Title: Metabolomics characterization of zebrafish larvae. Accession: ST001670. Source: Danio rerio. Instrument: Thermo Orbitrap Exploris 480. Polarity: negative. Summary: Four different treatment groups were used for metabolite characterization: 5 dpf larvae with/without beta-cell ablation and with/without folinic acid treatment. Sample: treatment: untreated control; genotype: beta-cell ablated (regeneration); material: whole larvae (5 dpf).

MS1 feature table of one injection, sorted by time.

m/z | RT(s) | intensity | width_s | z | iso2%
117.019 | 217 | 1.3e5 | 35 | - | -
236.981 | 217 | 1.2e5 | 24 | - | -
375.225 | 217 | 1.2e5 | 14 | - | -
171.832 | 217 | 1.1e5 | 13 | - | -
96.922 | 217 | 8.9e4 | 14 | - | -
174.982 | 217 | 7.7e4 | 40 | - | -
552.309 | 217 | 7.4e4 | 12 | - | -
149.994 | 217 | 6.2e4 | 49 | - | -
293.055 | 218 | 2.7e5 | 18 | 1 | -
201.004 | 218 | 2.6e5 | 46 | - | -
559.316 | 218 | 2.1e5 | 10 | - | -
860.500 | 218 | 2.1e5 | 10 | 1 | 44
194.906 | 218 | 1.9e5 | 10 | - | -
332.059 | 218 | 1.2e5 | 19 | - | -
224.082 | 218 | 7.6e4 | 14 | - | -
222.063 | 218 | 7.5e4 | 16 | - | -
371.105 | 218 | 7.2e4 | 14 | - | -
275.036 | 218 | 6.8e4 | 11 | - | -
179.860 | 218 | 6.1e4 | 10 | - | -
524.278 | 218 | 6.4e5 | 18 | - | -
85.004 | 218 | 6.2e5 | 9 | - | -
215.129 | 218 | 4.3e5 | 18 | 1 | -
582.333 | 218 | 9.0e4 | 5 | - | -
329.055 | 218 | 7.9e4 | 10 | - | -
79.030 | 219 | 4.4e5 | 4 | - | -
576.286 | 219 | 2.6e5 | 12 | 1 | 37
256.013 | 219 | 1.2e5 | 26 | - | -
241.997 | 219 | 9.9e4 | 18 | - | -
144.923 | 219 | 9.6e4 | 10 | - | -
234.063 | 219 | 7.8e4 | 33 | - | -
584.349 | 220 | 5.4e5 | 10 | 1 | 31
277.060 | 220 | 2.1e5 | 27 | - | -
372.304 | 220 | 1.9e5 | 18 | 1 | 41
132.868 | 220 | 1.6e5 | 29 | - | -
591.378 | 220 | 8.8e4 | 9 | - | -
782.477 | 220 | 8.7e4 | 12 | - | -
450.299 | 220 | 7.2e4 | 7 | - | -
554.302 | 221 | 6.8e5 | 15 | 1 | -
117.027 | 221 | 3.6e5 | 3 | - | -
464.315 | 221 | 1.4e5 | 10 | - | -
